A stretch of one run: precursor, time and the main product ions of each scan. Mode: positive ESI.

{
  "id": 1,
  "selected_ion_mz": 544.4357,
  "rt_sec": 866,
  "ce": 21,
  "Mz": [423.7067, 357.4132, 228.8293, 167.9937, 158.9634, 99.8921, 91.9129],
  "RelativeIntensity": [481, 526, 586, 999, 699, 504, 539]
}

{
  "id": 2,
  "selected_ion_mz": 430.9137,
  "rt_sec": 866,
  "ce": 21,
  "Mz": [430.9142, 311.2952, 158.9640, 64.9775, 60.0808],
  "RelativeIntensity": [161, 35, 999, 86, 121]
}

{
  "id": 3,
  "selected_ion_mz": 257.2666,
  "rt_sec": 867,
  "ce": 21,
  "Mz": [257.2668, 196.0048, 195.0128, 132.8686, 98.9380],
  "RelativeIntensity": [999, 10, 31, 9, 9]
}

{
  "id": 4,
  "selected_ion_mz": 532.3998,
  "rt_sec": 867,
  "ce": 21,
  "Mz": [486.7221, 476.3941, 202.0897, 175.0415, 142.1227, 102.9017],
  "RelativeIntensity": [229, 236, 539, 238, 999, 241]
}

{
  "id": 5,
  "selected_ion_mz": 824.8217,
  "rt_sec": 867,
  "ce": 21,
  "Mz": [703.9778, 551.4990, 254.8014, 243.3249, 88.8546],
  "RelativeIntensity": [801, 999, 751, 773, 720]
}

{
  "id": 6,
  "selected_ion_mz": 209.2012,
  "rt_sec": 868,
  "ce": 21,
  "Mz": [209.2011, 167.0336, 149.0233],
  "RelativeIntensity": [999, 6, 41]
}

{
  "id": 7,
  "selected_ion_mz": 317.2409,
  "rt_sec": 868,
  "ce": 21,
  "Mz": [240.9009, 233.1700, 199.9511, 194.1076, 171.0246, 102.1277, 102.0375, 89.0528],
  "RelativeIntensity": [103, 100, 119, 92, 97, 999, 99, 115]
}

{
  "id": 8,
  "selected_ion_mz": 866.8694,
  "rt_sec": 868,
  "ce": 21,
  "Mz": [671.0672, 614.8829, 376.3210, 271.9117, 257.8406, 102.1277],
  "RelativeIntensity": [43, 45, 52, 41, 46, 999]
}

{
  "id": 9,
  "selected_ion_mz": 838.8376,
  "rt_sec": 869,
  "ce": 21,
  "Mz": [793.0194, 736.9512, 712.0905, 625.0269, 430.9128, 343.2214, 158.9643],
  "RelativeIntensity": [363, 350, 368, 345, 903, 369, 999]
}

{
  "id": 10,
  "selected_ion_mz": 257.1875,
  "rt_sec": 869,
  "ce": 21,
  "Mz": [257.1875, 196.0055, 195.0123, 162.1737, 140.0351, 139.1458, 121.8955],
  "RelativeIntensity": [999, 13, 20, 9, 9, 8, 10]
}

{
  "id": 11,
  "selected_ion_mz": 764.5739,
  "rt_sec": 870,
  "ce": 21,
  "Mz": [764.5742, 102.1277],
  "RelativeIntensity": [397, 999]
}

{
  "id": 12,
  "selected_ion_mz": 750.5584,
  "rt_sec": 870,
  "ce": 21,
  "Mz": [750.5583, 88.1120],
  "RelativeIntensity": [572, 999]
}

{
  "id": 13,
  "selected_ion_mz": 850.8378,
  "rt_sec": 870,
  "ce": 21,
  "Mz": [850.8447, 577.5150, 258.8937, 220.9267, 218.1955, 203.0859, 170.1543, 100.8539],
  "RelativeIntensity": [787, 160, 148, 164, 141, 999, 303, 162]
}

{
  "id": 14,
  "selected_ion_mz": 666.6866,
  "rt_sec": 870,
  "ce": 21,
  "Mz": [666.6855, 637.2000, 610.3986, 586.4224, 565.5641, 417.2606, 400.6899, 112.9925, 102.1277, 78.9914],
  "RelativeIntensity": [207, 30, 75, 30, 105, 31, 30, 28, 999, 31]
}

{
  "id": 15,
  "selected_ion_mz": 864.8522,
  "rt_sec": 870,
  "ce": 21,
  "Mz": [686.1118, 535.3291, 184.1693, 161.0406, 140.0359, 134.8200],
  "RelativeIntensity": [869, 979, 997, 999, 853, 895]
}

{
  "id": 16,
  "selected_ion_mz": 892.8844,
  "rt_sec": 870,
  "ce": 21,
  "Mz": [892.8965, 694.9184, 402.7195, 202.0668, 102.1277],
  "RelativeIntensity": [69, 26, 25, 26, 999]
}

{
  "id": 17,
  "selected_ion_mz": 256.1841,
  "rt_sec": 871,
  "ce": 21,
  "Mz": [256.1840, 194.0092, 125.1073, 88.0755],
  "RelativeIntensity": [999, 45, 6, 7]
}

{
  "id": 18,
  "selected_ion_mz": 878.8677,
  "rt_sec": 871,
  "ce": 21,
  "Mz": [842.2798, 571.5634, 508.0964, 470.7171, 443.3655, 385.2018, 278.2047, 176.1237, 159.8775, 139.1497, 92.1024],
  "RelativeIntensity": [927, 861, 938, 979, 894, 808, 930, 959, 999, 981, 918]
}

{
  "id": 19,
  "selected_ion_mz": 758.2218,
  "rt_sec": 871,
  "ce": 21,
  "Mz": [758.2212, 503.1070, 429.0894, 415.0374, 359.0291, 355.0707, 341.0179, 299.0614, 281.0517, 270.0788, 239.0950, 225.0433, 221.0847, 184.0736, 149.0450, 148.0635, 102.1278, 97.9399, 80.9760],
  "RelativeIntensity": [999, 136, 134, 204, 130, 146, 88, 353, 183, 34, 46, 62, 93, 63, 100, 33, 43, 31, 28]
}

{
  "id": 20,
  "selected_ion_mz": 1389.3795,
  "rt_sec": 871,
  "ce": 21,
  "Mz": [1389.3812, 1187.1234, 870.1414, 503.1071, 431.0886, 430.0880, 429.0882, 372.1024, 369.1217, 359.0285, 357.0683, 356.0705, 355.0696, 341.0176, 299.0609, 295.1027, 285.0095, 281.0512, 239.0946, 225.0432, 223.0643, 221.0845, 200.1777],
  "RelativeIntensity": [999, 48, 54, 55, 49, 60, 223, 39, 50, 99, 50, 104, 420, 53, 201, 73, 46, 112, 135, 101, 37, 239, 41]
}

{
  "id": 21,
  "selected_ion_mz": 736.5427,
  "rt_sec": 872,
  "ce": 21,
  "Mz": [736.5426, 663.4547, 641.3875, 607.3920, 551.3286, 532.1478, 281.8553, 134.0058],
  "RelativeIntensity": [999, 93, 28, 127, 83, 30, 27, 29]
}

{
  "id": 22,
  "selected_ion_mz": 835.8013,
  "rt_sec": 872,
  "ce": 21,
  "Mz": [695.9174, 467.2952, 300.3301, 172.1696, 169.0184, 159.8871, 115.8851, 93.8609],
  "RelativeIntensity": [488, 470, 513, 999, 470, 454, 409, 455]
}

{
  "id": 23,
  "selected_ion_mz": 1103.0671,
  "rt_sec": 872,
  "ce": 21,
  "Mz": [1103.0670, 903.1580, 690.1900, 512.1757, 449.0759, 172.8325, 162.0843],
  "RelativeIntensity": [999, 116, 105, 109, 104, 107, 119]
}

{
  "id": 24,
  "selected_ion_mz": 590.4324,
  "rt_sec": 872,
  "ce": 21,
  "Mz": [590.4299, 294.8286, 122.8300, 102.1276],
  "RelativeIntensity": [362, 174, 160, 999]
}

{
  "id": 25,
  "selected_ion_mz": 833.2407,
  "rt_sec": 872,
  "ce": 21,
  "Mz": [833.2414, 697.3420, 429.0913, 356.0706, 355.0706, 326.7667, 299.0629, 281.0524, 234.1346, 221.0847, 170.1549, 158.9642, 146.0422, 110.0402],
  "RelativeIntensity": [999, 78, 87, 183, 492, 75, 116, 105, 71, 117, 88, 129, 89, 81]
}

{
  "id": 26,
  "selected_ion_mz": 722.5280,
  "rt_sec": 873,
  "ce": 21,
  "Mz": [722.5267, 663.4535, 607.3911, 551.3285, 504.5007, 495.2659, 354.2865, 99.0138, 89.1052, 86.1221],
  "RelativeIntensity": [999, 345, 283, 194, 24, 87, 21, 22, 22, 24]
}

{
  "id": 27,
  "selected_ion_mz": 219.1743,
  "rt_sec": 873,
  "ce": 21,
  "Mz": [219.1744, 198.0636, 138.8735, 103.9862],
  "RelativeIntensity": [999, 22, 22, 23]
}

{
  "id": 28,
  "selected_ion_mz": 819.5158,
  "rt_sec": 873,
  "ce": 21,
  "Mz": [719.2191, 702.7719, 655.9847, 563.2136, 431.2181, 307.1792, 185.9914],
  "RelativeIntensity": [999, 957, 710, 819, 820, 725, 790]
}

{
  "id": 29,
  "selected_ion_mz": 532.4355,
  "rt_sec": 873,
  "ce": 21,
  "Mz": [454.6459, 211.7993, 210.3920, 169.3354, 156.4924, 147.5900, 142.1228, 130.3471, 123.6505, 120.2161, 103.3250, 68.6259],
  "RelativeIntensity": [270, 247, 298, 254, 258, 240, 999, 291, 276, 321, 288, 235]
}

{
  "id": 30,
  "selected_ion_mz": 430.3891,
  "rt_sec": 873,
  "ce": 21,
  "Mz": [430.3892, 360.0288, 325.7869, 306.9945, 235.9294, 177.0989, 158.9641, 98.9840, 64.9775, 60.0809],
  "RelativeIntensity": [55, 41, 36, 31, 31, 32, 999, 46, 44, 89]
}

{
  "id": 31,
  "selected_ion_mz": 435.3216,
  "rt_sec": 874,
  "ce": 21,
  "Mz": [435.3243, 420.8529, 417.6519, 369.8902, 315.7281, 260.9615, 202.0897, 124.9235, 100.8811, 64.9776],
  "RelativeIntensity": [999, 346, 354, 356, 276, 260, 489, 273, 315, 315]
}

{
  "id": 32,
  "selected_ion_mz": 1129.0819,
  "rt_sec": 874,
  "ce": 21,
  "Mz": [924.9159, 903.4131, 436.5140, 413.0460, 390.9246, 356.1674, 256.7301, 222.8227, 184.0495, 125.0950],
  "RelativeIntensity": [821, 936, 999, 868, 765, 876, 958, 798, 779, 917]
}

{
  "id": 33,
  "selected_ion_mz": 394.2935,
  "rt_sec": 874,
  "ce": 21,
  "Mz": [304.8976, 209.1171, 169.0387, 144.0457, 142.0076, 67.0702, 61.0670, 56.0439],
  "RelativeIntensity": [454, 999, 419, 435, 437, 452, 495, 421]
}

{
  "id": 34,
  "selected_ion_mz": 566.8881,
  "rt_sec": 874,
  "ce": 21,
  "Mz": [475.0308, 441.3828, 430.9149, 351.9439, 328.3403, 327.3367, 311.3145, 310.3096, 309.2703, 300.3085, 299.3050, 283.2824, 282.2972, 282.2788, 281.2950, 174.0767, 171.1145, 160.9224, 158.9637, 88.9466],
  "RelativeIntensity": [333, 376, 609, 376, 707, 733, 597, 610, 408, 713, 531, 826, 611, 883, 420, 358, 321, 314, 999, 379]
}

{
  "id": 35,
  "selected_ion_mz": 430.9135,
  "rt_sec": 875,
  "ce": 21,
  "Mz": [430.9141, 348.0523, 158.9640, 103.0311, 98.9839, 64.9774, 64.0498, 60.0808],
  "RelativeIntensity": [251, 27, 999, 30, 34, 116, 33, 123]
}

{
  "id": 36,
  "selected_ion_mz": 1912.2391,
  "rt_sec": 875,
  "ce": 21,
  "Mz": [1882.4331, 1642.1516, 647.7831, 501.7495, 340.9202, 325.0373, 247.3380, 198.6054, 156.6325],
  "RelativeIntensity": [924, 779, 901, 999, 730, 811, 785, 789, 757]
}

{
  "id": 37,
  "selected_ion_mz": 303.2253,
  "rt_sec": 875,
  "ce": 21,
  "Mz": [102.1277, 88.1120, 85.0651, 69.0206],
  "RelativeIntensity": [999, 185, 97, 90]
}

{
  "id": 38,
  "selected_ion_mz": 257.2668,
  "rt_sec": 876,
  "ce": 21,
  "Mz": [257.2668, 236.8535, 230.0366, 196.0051, 195.8913, 195.0123, 194.0093, 107.8729, 71.9331, 51.0492],
  "RelativeIntensity": [999, 8, 8, 20, 9, 25, 10, 9, 8, 8]
}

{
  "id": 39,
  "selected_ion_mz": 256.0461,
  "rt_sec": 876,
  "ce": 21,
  "Mz": [256.0460, 194.0092, 174.1059, 125.1070, 88.0758],
  "RelativeIntensity": [999, 542, 69, 89, 73]
}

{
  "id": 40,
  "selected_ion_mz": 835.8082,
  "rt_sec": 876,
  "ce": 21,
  "Mz": [560.1464, 370.3555, 369.3514, 357.0669, 356.0692, 299.8130, 200.0096, 182.8931, 172.1696],
  "RelativeIntensity": [165, 889, 999, 199, 219, 165, 181, 166, 268]
}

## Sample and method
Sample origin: Homo sapiens; human cytomegalovirus
Instrument: Thermo Orbitrap Exploris 240
Preparation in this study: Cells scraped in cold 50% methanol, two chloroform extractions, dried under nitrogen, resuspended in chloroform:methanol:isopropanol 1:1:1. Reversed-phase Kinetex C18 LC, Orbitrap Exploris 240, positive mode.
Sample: treatment: HCMV infection with vehicle (water); material: cultured primary fibroblast cells; strain: primary human foreskin fibroblasts (HFF); time: 72 hours post infection; method: positive mode, reversed phase C18
Dataset: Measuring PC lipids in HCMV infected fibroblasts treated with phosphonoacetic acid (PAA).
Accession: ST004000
